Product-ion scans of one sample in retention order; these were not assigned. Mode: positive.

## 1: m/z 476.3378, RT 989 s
- 56.9510 6
- 117.0800 31
- 149.0051 8
- 159.0110 5
- 167.0291 6
- 221.0690 11
- 225.0531 12
- 239.0970 15
- 243.1750 3
- 265.2430 7
- 295.0811 10
- 299.0610 12
- 329.2600 3
- 339.3470 23
- 364.1820 5
- 369.1281 11
- 381.2870 100
- 441.2860 3

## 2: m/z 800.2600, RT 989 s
- 81.0531 14
- 83.0150 9
- 97.1241 11
- 109.0820 16
- 115.0940 9
- 119.1080 100
- 133.0940 31
- 151.0181 11
- 184.0290 28
- 206.1290 9
- 263.1770 9
- 278.2131 41
- 304.2671 15
- 322.2090 41
- 397.2040 24
- 531.1620 12
- 659.3120 44
- 782.3270 11

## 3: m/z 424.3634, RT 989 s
- 56.9581 9
- 61.9880 22
- 69.0800 18
- 71.0430 9
- 83.1110 5
- 85.0430 8
- 89.0310 17
- 97.1230 4
- 105.0950 16
- 133.0700 15
- 149.0570 7
- 151.0420 4
- 157.1580 3
- 239.0681 11
- 283.3240 57
- 300.2950 100
- 388.3220 5
- 406.3050 4

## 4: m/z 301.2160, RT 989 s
- 55.0371 25
- 57.0180 49
- 86.0320 34
- 95.0360 42
- 109.1040 38
- 113.1110 28
- 131.0050 24
- 133.0510 71
- 135.0770 36
- 146.9660 30
- 148.9710 26
- 159.0341 33
- 161.0881 25
- 173.1420 66
- 241.9320 33
- 245.0860 38
- 255.0820 50
- 283.1150 100

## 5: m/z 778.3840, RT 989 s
- 125.0980 3
- 142.0540 100
- 184.0190 7
- 238.1600 12
- 240.0430 2
- 246.2911 2
- 256.2600 9
- 264.2040 8
- 300.0780 2
- 450.3430 3
- 470.8111 4
- 508.0860 2
- 512.8630 4
- 525.2700 6
- 581.2610 15
- 637.3640 13
- 696.9080 2

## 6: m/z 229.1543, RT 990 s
- 54.9901 14
- 56.9970 9
- 69.0510 22
- 83.0460 9
- 88.1040 6
- 95.0821 10
- 100.0831 100
- 108.0250 16
- 114.0221 18
- 115.0920 11
- 131.0990 8
- 145.0920 8
- 147.0051 7
- 151.0010 9
- 155.0711 10
- 159.0640 10
- 173.0520 7
- 211.1101 6

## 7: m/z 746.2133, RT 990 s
- 81.0950 2
- 97.0200 3
- 109.0991 2
- 123.1030 2
- 133.0920 4
- 140.1090 3
- 184.0791 4
- 189.2421 4
- 206.1241 2
- 222.1750 4
- 224.2280 100
- 232.0840 5
- 250.1920 30
- 268.1360 12
- 486.4790 3

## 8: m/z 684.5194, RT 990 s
- 85.0711 3
- 119.0940 48
- 120.0811 16
- 135.1140 9
- 136.0520 2
- 184.0541 2
- 270.3250 100
- 271.3311 75
- 415.2100 2
- 416.2170 3
- 570.5660 24

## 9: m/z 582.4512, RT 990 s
- 71.0710 11
- 85.1200 6
- 123.0660 13
- 184.0720 7
- 197.1290 63
- 198.0070 33
- 270.9970 6
- 295.1750 7
- 337.0131 5
- 338.3170 8
- 394.0951 4
- 411.0760 48
- 412.1390 100
- 470.1420 8
- 524.2490 4
- 526.2040 22
- 529.4241 11
- 564.4180 5

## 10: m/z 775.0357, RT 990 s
- 202.0850 41
- 239.2091 34
- 253.2441 73
- 270.2640 34
- 284.9110 30
- 297.2090 42
- 383.9450 25
- 425.7990 100
- 454.9891 34
- 468.1920 44
- 508.8950 25
- 509.7100 54
- 510.0770 29
- 526.1040 50
- 541.9350 44
- 577.8630 83
- 604.7961 25
- 714.9440 82

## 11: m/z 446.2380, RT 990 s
- 73.0041 21
- 91.0780 20
- 99.0831 92
- 102.0850 23
- 119.0950 15
- 149.0200 17
- 165.0590 17
- 184.1200 18
- 202.2191 30
- 203.1411 39
- 204.0610 20
- 204.9980 17
- 285.2810 18
- 297.3221 25
- 341.9450 19
- 358.9320 24
- 359.9731 80
- 446.2390 100

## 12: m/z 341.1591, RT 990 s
- 55.0271 17
- 57.0011 31
- 72.9690 72
- 80.9770 14
- 83.0881 15
- 91.0760 99
- 95.0900 26
- 97.0830 13
- 99.0861 100
- 102.0950 27
- 109.1400 18
- 123.0750 13
- 257.0700 17
- 283.3290 18
- 285.2101 13
- 299.1800 13
- 323.2321 18
- 324.9750 32

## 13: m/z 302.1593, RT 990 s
- 56.9050 5
- 71.0750 4
- 81.0070 6
- 85.1070 5
- 95.0710 5
- 98.9710 100
- 102.0451 37
- 123.1111 16
- 141.1180 6
- 145.0791 5
- 163.0790 9
- 173.0360 5
- 201.9761 9
- 213.1071 16
- 216.1710 6
- 243.0980 5
- 284.1380 4
- 285.0831 5

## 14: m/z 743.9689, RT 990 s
- 271.2881 32
- 356.7590 11
- 384.8350 14
- 400.7000 11
- 412.6510 13
- 413.0350 19
- 454.8331 37
- 470.2681 10
- 483.8120 9
- 484.9610 10
- 496.7520 20
- 497.2310 26
- 511.8710 55
- 512.3420 11
- 525.7791 15
- 538.8980 100
- 620.9720 75
- 659.2890 10

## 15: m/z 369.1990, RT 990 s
- 73.0141 10
- 85.0500 11
- 91.0580 7
- 123.0320 7
- 149.0271 76
- 149.9901 52
- 167.0311 71
- 167.9870 43
- 226.9861 8
- 280.9590 8
- 282.0910 26
- 284.1181 9
- 299.0720 41
- 300.0681 100
- 308.1860 8
- 311.2380 60
- 314.1550 21
- 328.0370 10

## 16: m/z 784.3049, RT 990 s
- 69.0350 7
- 95.0770 8
- 95.8881 8
- 97.0211 8
- 184.0941 85
- 185.1320 10
- 263.2810 6
- 267.0890 6
- 268.1381 8
- 270.2371 10
- 270.7340 7
- 293.1411 10
- 306.0861 8
- 307.1040 7
- 310.2220 66
- 311.2650 100
- 498.4580 6
- 749.3780 6

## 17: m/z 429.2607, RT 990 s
- 56.9660 12
- 60.0350 13
- 71.0370 14
- 73.0250 19
- 85.0721 100
- 91.0350 14
- 99.0020 21
- 133.0820 18
- 139.0110 15
- 149.0420 17
- 167.0331 18
- 203.0850 46
- 204.1060 37
- 205.1171 25
- 317.1780 13
- 341.0190 14
- 358.9510 64
- 370.3820 20

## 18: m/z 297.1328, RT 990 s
- 54.9921 30
- 56.9520 36
- 69.0611 36
- 71.0161 17
- 73.0120 23
- 81.1040 31
- 83.0661 33
- 91.0710 17
- 95.0680 28
- 97.0350 28
- 109.1091 22
- 111.0461 17
- 121.1171 20
- 135.1140 27
- 149.0560 15
- 225.1060 33
- 227.0531 100
- 283.0300 24

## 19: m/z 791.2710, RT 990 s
- 85.0781 16
- 98.0071 18
- 133.0730 31
- 183.9540 35
- 197.0480 96
- 200.2231 19
- 224.0690 22
- 252.2310 100
- 269.2160 16
- 270.2340 20
- 278.1591 28
- 283.0811 15
- 287.0710 16
- 296.2410 88
- 327.6641 17
- 428.4281 23
- 449.5351 26
- 773.3860 23

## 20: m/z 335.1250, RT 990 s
- 56.9720 15
- 67.0370 8
- 69.0250 6
- 71.0780 11
- 81.0920 13
- 95.1330 12
- 102.0990 8
- 109.1490 12
- 120.9740 17
- 122.9940 12
- 137.0840 6
- 145.0390 7
- 149.0811 100
- 177.1100 7
- 202.0361 7
- 275.1541 7
- 279.1190 14
- 317.2240 13

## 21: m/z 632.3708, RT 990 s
- 70.9721 15
- 85.0640 10
- 89.0360 49
- 102.0800 14
- 120.9920 13
- 133.1331 45
- 142.1890 14
- 147.1281 8
- 165.0601 21
- 177.0970 16
- 183.9901 22
- 207.1290 7
- 270.2900 100
- 289.1800 8
- 333.3580 25
- 363.1690 11
- 447.1600 7
- 615.4940 11

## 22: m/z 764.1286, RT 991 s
- 78.9160 10
- 83.9860 23
- 90.9870 7
- 94.9780 8
- 97.1050 21
- 98.0791 6
- 107.0551 26
- 112.1040 17
- 125.0021 13
- 140.0970 100
- 142.1171 20
- 160.0181 20
- 168.0591 100
- 184.0170 25
- 186.0750 82
- 526.2441 7
- 679.1581 7
- 746.0100 12

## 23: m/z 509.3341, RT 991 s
- 89.0100 3
- 104.0831 2
- 120.9640 4
- 123.0751 2
- 163.9521 2
- 184.0051 4
- 270.2661 2
- 346.4171 11
- 448.3040 21
- 449.2210 3
- 455.3750 2
- 463.3030 3
- 465.9371 6
- 466.3540 100
- 473.4120 3
- 491.4040 4

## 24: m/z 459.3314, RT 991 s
- 89.0411 9
- 117.0770 25
- 147.0270 8
- 148.9930 18
- 167.0780 15
- 174.1140 9
- 221.0580 16
- 225.0600 27
- 239.0361 21
- 265.2600 9
- 298.8940 10
- 299.2030 11
- 308.2721 9
- 309.2870 30
- 313.2670 12
- 339.3111 12
- 381.3860 100
- 403.2010 10

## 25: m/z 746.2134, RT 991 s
- 84.0220 15
- 123.0580 11
- 140.0241 18
- 184.0921 49
- 202.0461 10
- 223.8970 13
- 224.2210 100
- 225.1470 77
- 226.1991 23
- 232.2290 10
- 233.1001 10
- 250.1140 22
- 251.1990 42
- 269.1430 17
- 270.1920 35
- 328.0640 25
- 401.2411 11
- 487.3480 32

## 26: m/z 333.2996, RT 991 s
- 57.0190 100
- 70.9800 74
- 80.9861 29
- 85.0900 44
- 89.0530 80
- 95.0910 33
- 97.1070 19
- 107.0250 18
- 109.1110 34
- 119.1140 22
- 121.0820 24
- 123.0031 20
- 133.1190 20
- 135.0760 26
- 149.0850 20
- 151.0090 35
- 161.0081 19
- 165.0330 26

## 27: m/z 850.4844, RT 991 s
- 71.0100 3
- 184.0871 11
- 240.1040 2
- 270.2470 100
- 270.7521 9
- 463.2280 2
- 470.9741 2
- 514.8710 2
- 524.0120 2
- 533.9630 2
- 567.3831 3
- 568.8871 3
- 581.2480 14
- 581.7820 3
- 678.0590 2

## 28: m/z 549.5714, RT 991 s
- 86.0400 8
- 87.0600 2
- 104.1370 76
- 105.0780 14
- 123.1440 2
- 184.0930 97
- 185.0361 31
- 270.3380 100
- 271.3181 17
- 334.2711 3
- 408.3010 4
- 472.2001 2
- 488.2650 4
- 506.2041 2
- 513.3560 2
- 531.5060 26

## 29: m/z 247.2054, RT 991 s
- 55.0300 15
- 57.0230 44
- 67.0340 37
- 69.0150 25
- 79.0651 25
- 80.9721 67
- 83.0311 17
- 93.0801 62
- 95.0470 65
- 107.1161 63
- 119.1080 32
- 121.0760 100
- 123.0500 25
- 135.1060 85
- 149.0520 71
- 163.1250 42
- 177.1440 25
- 191.2170 22

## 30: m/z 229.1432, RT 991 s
- 54.9580 10
- 69.0350 16
- 83.0871 4
- 95.0350 7
- 97.0461 4
- 100.0731 100
- 105.1090 6
- 108.1080 11
- 109.1320 6
- 114.0530 13
- 115.1100 8
- 123.0700 3
- 144.9901 5
- 146.9720 4
- 150.9980 7
- 155.0060 8
- 173.0850 4
- 211.1440 4

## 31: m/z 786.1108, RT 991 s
- 73.9350 16
- 81.1060 12
- 95.0560 20
- 97.0960 18
- 184.0800 100
- 265.1811 31
- 266.8300 14
- 267.2251 12
- 270.3070 17
- 271.1600 13
- 294.3510 39
- 308.1920 24
- 335.1770 16
- 347.0470 12
- 441.0870 22
- 485.8271 28
- 491.2201 13
- 692.2070 12

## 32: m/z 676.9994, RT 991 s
- 184.1500 22
- 356.7761 12
- 357.7340 24
- 385.7170 46
- 400.2990 17
- 400.8030 35
- 402.0250 18
- 426.7580 25
- 427.1890 15
- 427.7070 39
- 428.1081 22
- 442.9110 22
- 468.8410 14
- 469.8930 86
- 484.9130 31
- 511.9141 72
- 526.9250 40
- 553.9910 100

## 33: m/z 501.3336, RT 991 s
- 57.0401 3
- 71.0161 8
- 85.0910 7
- 102.0660 3
- 119.1020 3
- 121.0770 52
- 123.1660 4
- 151.1131 5
- 159.1040 3
- 165.0290 72
- 184.1120 3
- 263.0490 100
- 291.1660 3
- 360.3750 6
- 381.2520 3
- 389.3140 4
- 445.3450 10
- 483.4891 10

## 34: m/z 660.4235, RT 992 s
- 86.1180 4
- 184.0390 100
- 185.0331 7
- 270.3130 19

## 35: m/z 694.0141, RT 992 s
- 184.0370 19
- 383.6831 20
- 397.9211 14
- 398.7391 13
- 399.9780 17
- 425.6841 23
- 468.0490 17
- 469.0360 16
- 482.0621 14
- 482.8380 18
- 483.7850 15
- 510.0270 65
- 511.1501 15
- 523.9901 13
- 524.7581 31
- 552.0020 100
- 583.9200 24
- 633.9980 31

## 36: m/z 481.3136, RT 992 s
- 104.8471 12
- 125.0061 18
- 133.1651 9
- 177.1470 3
- 184.0970 100
- 283.2310 7
- 422.3351 9
- 464.3980 5

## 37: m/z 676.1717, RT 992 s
- 66.9660 11
- 81.1040 42
- 95.0521 44
- 137.0800 16
- 172.0630 5
- 180.1240 26
- 184.1151 100
- 198.0860 50
- 216.1560 14
- 270.2640 26
- 355.8260 7
- 383.7760 22
- 398.8140 7
- 425.8670 14
- 467.8330 18
- 482.8050 6
- 509.9560 12
- 551.9980 20

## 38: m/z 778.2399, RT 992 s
- 88.1010 25
- 95.0640 5
- 97.0581 5
- 109.0711 5
- 142.1060 100
- 183.8740 6
- 184.2060 7
- 238.1930 32
- 256.3210 16
- 264.1700 9
- 270.2930 20
- 516.7140 7
- 525.1160 6
- 525.4690 6
- 581.2791 21
- 637.4191 7
- 717.9600 6
- 778.2500 8

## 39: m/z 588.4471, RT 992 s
- 70.9810 10
- 88.0910 14
- 89.0691 31
- 102.1311 8
- 120.9910 9
- 123.1420 5
- 133.0211 34
- 146.9930 8
- 165.1431 13
- 177.1580 18
- 209.2120 6
- 269.9500 4
- 270.3271 100
- 270.9181 5
- 289.2151 14
- 333.2440 20
- 403.3191 11
- 571.3120 8

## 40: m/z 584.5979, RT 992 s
- 71.0471 3
- 87.0680 2
- 89.0411 31
- 133.1281 34
- 145.0770 2
- 154.9971 7
- 177.0621 10
- 270.3281 100
- 271.3240 10
- 272.3401 4
- 297.1360 2
- 327.1990 3
- 340.3451 6
- 342.2380 7
- 371.2360 19
- 384.7590 8
- 426.7600 7
- 468.9341 4

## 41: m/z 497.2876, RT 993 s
- 105.0721 21
- 184.0520 100
- 185.0181 31
- 314.3260 4
- 479.3791 21

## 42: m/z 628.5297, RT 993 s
- 87.0660 5
- 89.0230 90
- 131.0600 3
- 133.0820 100
- 175.0661 2
- 177.1140 32
- 221.1091 7
- 239.1730 2
- 270.3000 18
- 271.3240 3
- 283.2210 3
- 327.2770 4
- 371.2130 6
- 415.2470 41

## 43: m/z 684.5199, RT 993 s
- 71.0320 5
- 86.0080 3
- 89.0341 3
- 104.0910 5
- 119.0940 49
- 120.1380 20
- 121.1400 5
- 129.0610 3
- 135.1530 11
- 136.0010 3
- 184.0280 48
- 270.8530 10
- 271.3330 100
- 272.3000 22
- 360.8910 5
- 430.2870 3
- 445.2601 4
- 571.6420 33

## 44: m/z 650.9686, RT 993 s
- 184.0140 72
- 185.0751 25
- 270.2881 100
- 325.1990 19
- 354.8290 12
- 382.9620 11
- 425.0010 18
- 467.0521 32
- 481.7511 9
- 482.8860 10
- 508.8710 37
- 523.8160 29
- 531.1570 9
- 531.5521 9
- 550.9091 50
- 551.3470 11
- 582.8741 12
- 595.4100 10

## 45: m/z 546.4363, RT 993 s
- 70.9760 5
- 85.9750 7
- 88.0451 15
- 89.0911 12
- 104.1271 73
- 121.1610 5
- 133.0900 12
- 147.0720 4
- 165.1001 5
- 184.0770 100
- 185.0681 4
- 209.1540 4
- 291.2880 8
- 308.2831 93
- 440.3070 8
- 487.2010 15
- 528.3990 15
- 529.2661 4

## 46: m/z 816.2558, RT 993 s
- 80.9801 14
- 95.0780 48
- 121.0621 14
- 135.1010 24
- 145.0950 16
- 152.0190 16
- 168.1531 17
- 184.0181 32
- 264.1731 17
- 270.2770 61
- 276.3360 18
- 277.0981 18
- 278.2071 18
- 292.1541 17
- 294.3320 59
- 295.3080 17
- 320.2831 100
- 338.4200 23

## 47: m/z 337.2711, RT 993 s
- 54.9530 37
- 56.9890 68
- 66.9741 57
- 68.9770 62
- 71.0650 27
- 81.0360 90
- 83.0890 97
- 94.9861 100
- 97.1200 41
- 109.1030 64
- 111.0491 27
- 123.1050 67
- 147.0670 34
- 149.1510 28
- 249.1611 31
- 263.0840 29
- 277.1030 29
- 281.1270 69

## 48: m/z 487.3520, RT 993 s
- 62.0450 8
- 74.0700 4
- 119.0630 3
- 155.0320 2
- 270.2690 49
- 273.1960 2
- 316.3581 5
- 346.3290 13
- 347.2961 100
- 470.3441 3

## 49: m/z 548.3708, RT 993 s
- 86.0841 5
- 104.1200 78
- 119.0910 4
- 132.9970 3
- 184.0681 100
- 258.0770 2
- 270.2981 28
- 530.3290 22

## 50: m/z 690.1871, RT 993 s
- 67.0070 3
- 68.9991 5
- 81.0800 14
- 83.0451 13
- 87.0571 3
- 95.1050 33
- 109.0520 11
- 151.1091 26
- 169.1450 7
- 184.0600 4
- 194.1340 3
- 212.1290 100

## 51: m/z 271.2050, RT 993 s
- 42.9451 11
- 43.9661 2
- 57.0070 100
- 58.0181 29
- 71.0981 58
- 72.0650 23
- 85.0900 29
- 86.0971 16
- 109.0861 2
- 147.0921 7
- 229.2151 4

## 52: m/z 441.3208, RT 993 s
- 56.9761 34
- 62.0230 25
- 81.0540 28
- 95.0960 25
- 99.0171 40
- 100.0670 34
- 102.1310 41
- 109.0311 24
- 123.1100 31
- 159.0070 74
- 160.0190 27
- 216.0870 36
- 266.2501 43
- 283.3300 49
- 285.1300 28
- 300.2770 53
- 342.3440 80
- 382.3550 100

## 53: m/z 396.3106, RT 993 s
- 81.0950 48
- 95.0550 46
- 105.0510 41
- 119.1090 40
- 121.1130 51
- 131.0970 42
- 133.1040 61
- 135.0580 61
- 142.0330 52
- 145.1570 39
- 147.0350 37
- 161.1320 57
- 175.1340 59
- 185.1550 40
- 189.1840 50
- 203.2280 96
- 269.2200 100
- 287.2380 95

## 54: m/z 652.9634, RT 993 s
- 183.9321 7
- 356.7330 25
- 384.6950 18
- 399.7650 19
- 401.0480 6
- 426.7950 35
- 442.0330 8
- 468.6760 21
- 469.0041 27
- 483.7621 8
- 484.0680 8
- 510.9980 30
- 525.9120 32
- 526.4211 9
- 553.0270 100
- 579.1301 8
- 584.9150 16
- 593.0880 6

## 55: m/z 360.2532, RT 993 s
- 56.9870 6
- 81.0650 5
- 98.9650 20
- 100.0131 9
- 100.9750 8
- 102.0600 8
- 105.0021 3
- 115.0290 8
- 123.0860 5
- 141.9110 4
- 149.0041 4
- 163.1210 8
- 202.1010 5
- 248.1850 24
- 265.2800 5
- 304.1530 100
- 342.2350 62
- 360.2550 47

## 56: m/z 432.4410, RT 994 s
- 56.9720 5
- 66.9881 5
- 68.9470 5
- 71.0380 5
- 85.0960 4
- 98.9110 5
- 107.0290 3
- 113.1510 4
- 119.0461 100
- 129.0550 4
- 135.0721 35
- 187.1030 9
- 270.3021 96
- 281.2310 3
- 282.2480 29
- 285.2890 26
- 397.3290 36
- 415.1680 3

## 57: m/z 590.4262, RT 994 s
- 85.0770 17
- 89.0451 61
- 104.1161 38
- 121.0270 18
- 133.0461 68
- 159.0190 85
- 165.0110 23
- 185.0820 22
- 247.2771 24
- 270.2260 100
- 291.2100 60
- 299.2610 18
- 308.2100 35
- 381.1490 32
- 427.3170 81
- 473.3330 46
- 532.2460 38
- 573.3220 34

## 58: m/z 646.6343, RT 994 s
- 133.0010 3
- 183.9460 12
- 270.3330 100
- 272.3040 2
- 377.1901 13

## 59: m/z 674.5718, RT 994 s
- 86.9730 2
- 89.0861 30
- 90.0801 5
- 133.0480 21
- 134.1210 8
- 135.0190 3
- 148.9230 3
- 177.0930 7
- 178.2120 3
- 179.0870 3
- 184.0640 14
- 270.3030 100
- 271.2780 21
- 272.3280 7
- 460.2830 4
- 461.2770 6
- 491.2770 2

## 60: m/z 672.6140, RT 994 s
- 71.0221 2
- 87.0061 7
- 89.0311 95
- 117.0720 2
- 131.0930 3
- 133.0670 100
- 175.0871 3
- 177.1371 35
- 221.0800 7
- 270.3370 51
- 415.3280 5
- 459.3320 29
- 489.3560 17
- 613.3220 10

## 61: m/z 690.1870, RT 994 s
- 68.9740 11
- 81.1020 20
- 83.1180 16
- 95.0900 51
- 96.0500 23
- 109.0591 13
- 118.9871 9
- 133.1260 12
- 151.1140 20
- 152.0941 32
- 169.2050 9
- 170.1690 11
- 184.0430 42
- 195.1250 6
- 212.1871 82
- 212.7600 10
- 213.2090 100
- 508.3410 6

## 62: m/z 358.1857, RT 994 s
- 54.8980 7
- 56.9660 3
- 72.9660 6
- 81.0520 4
- 91.0180 3
- 95.0371 3
- 99.0810 97
- 100.0711 42
- 171.0930 4
- 176.9960 2
- 226.1680 4
- 238.0940 3
- 257.0340 6
- 269.0650 6
- 270.1610 17
- 299.0591 3
- 303.0980 8
- 341.1490 100

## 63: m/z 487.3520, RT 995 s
- 61.9170 11
- 73.9960 11
- 105.0240 49
- 122.9700 32
- 270.3000 35
- 271.2790 45
- 303.0450 17
- 346.2750 13
- 347.2860 17
- 348.2581 100
- 348.6790 12
- 359.1480 54
- 377.0950 14
- 377.4190 9
- 411.1220 41
- 415.2780 41
- 433.1790 43
- 471.2960 26

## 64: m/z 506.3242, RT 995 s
- 60.0320 4
- 86.1190 26
- 104.1231 100
- 124.9761 8
- 181.0331 18
- 184.0300 27
- 240.1841 25
- 270.3340 4
- 365.3491 11
- 383.2581 3
- 446.2791 2
- 447.2960 5

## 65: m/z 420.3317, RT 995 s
- 57.0630 3
- 71.0040 4
- 81.1060 2
- 85.0151 2
- 89.0911 4
- 109.0311 17
- 112.9750 3
- 127.0871 27
- 133.0321 3
- 148.9650 6
- 171.0670 100
- 172.0780 84
- 173.1440 54

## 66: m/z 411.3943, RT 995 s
- 71.0430 6
- 81.0460 7
- 85.0730 6
- 88.0250 6
- 100.1380 6
- 105.0570 6
- 123.0240 9
- 184.0070 9
- 194.9470 6
- 202.0770 8
- 270.3280 48
- 271.3021 100
- 306.2890 26
- 356.4010 23
- 357.0490 8
- 376.3831 49
- 384.2550 6
- 394.3110 10

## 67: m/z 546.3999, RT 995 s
- 71.0820 4
- 86.0220 8
- 88.1210 16
- 89.0190 13
- 104.0530 61
- 105.0741 6
- 121.1180 4
- 133.0560 12
- 147.0030 5
- 165.0880 4
- 184.0461 100
- 247.1361 4
- 291.3141 9
- 308.2950 30
- 487.3440 18
- 528.4830 18
- 529.3010 6
- 546.3950 59

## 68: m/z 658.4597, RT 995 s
- 71.0340 2
- 84.0930 3
- 87.0390 3
- 89.0190 19
- 102.1001 100
- 128.1170 11
- 133.0560 14
- 177.0730 7
- 184.1801 41
- 221.1090 2
- 270.1721 4
- 271.3050 3
- 459.2830 5
- 475.4860 7
- 532.2900 3
- 599.3360 7

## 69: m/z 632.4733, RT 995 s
- 71.0090 18
- 85.0610 22
- 89.0651 76
- 102.0820 43
- 104.0460 27
- 119.0510 26
- 133.0681 90
- 135.1121 18
- 142.0380 16
- 165.0520 21
- 177.0420 35
- 184.0891 29
- 270.2740 100
- 271.2921 21
- 289.1340 32
- 333.2801 57
- 419.2870 17
- 489.2990 23

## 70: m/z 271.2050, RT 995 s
- 42.9231 10
- 57.0350 100
- 57.9891 64
- 71.0520 48
- 71.9560 26
- 83.0941 8
- 95.0590 9
- 110.0070 8
- 147.0110 37
- 147.9940 46
- 156.0201 11
- 174.1051 8
- 198.1801 10
- 202.1860 8
- 212.1340 17
- 229.0400 11
- 230.2220 39
- 254.1400 18

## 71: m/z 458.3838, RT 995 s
- 109.0970 7
- 117.0171 17
- 146.9960 9
- 149.0540 20
- 159.0341 8
- 167.0220 19
- 221.0990 17
- 225.0611 36
- 239.0571 27
- 295.0090 7
- 299.0710 23
- 308.2490 33
- 309.3411 100
- 313.2810 14
- 339.3021 13
- 381.4030 71
- 403.1931 10
- 441.3900 7

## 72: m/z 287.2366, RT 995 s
- 57.0270 26
- 68.9850 32
- 85.0701 27
- 95.0591 46
- 119.1451 30
- 121.0520 28
- 133.0651 43
- 135.0850 27
- 137.1361 49
- 162.9980 67
- 164.1320 65
- 188.1591 26
- 200.2230 35
- 204.1440 41
- 232.1140 43
- 244.0980 31
- 246.1210 27
- 270.1020 100

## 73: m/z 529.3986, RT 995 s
- 184.0771 100
- 258.1440 3
- 511.4910 19
- 529.3940 49

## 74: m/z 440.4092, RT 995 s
- 61.9530 4
- 85.0721 3
- 102.1391 3
- 123.1350 2
- 283.3030 21
- 300.3110 14
- 340.3590 77
- 380.2910 3
- 384.3321 3
- 440.4131 100

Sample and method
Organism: Homo sapiens
Instrument: Orbitrap Eclipse
Run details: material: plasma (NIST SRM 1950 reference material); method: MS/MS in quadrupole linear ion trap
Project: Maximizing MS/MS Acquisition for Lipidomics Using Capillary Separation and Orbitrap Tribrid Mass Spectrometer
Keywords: lipidomics, nanoLC, tribrid instrument
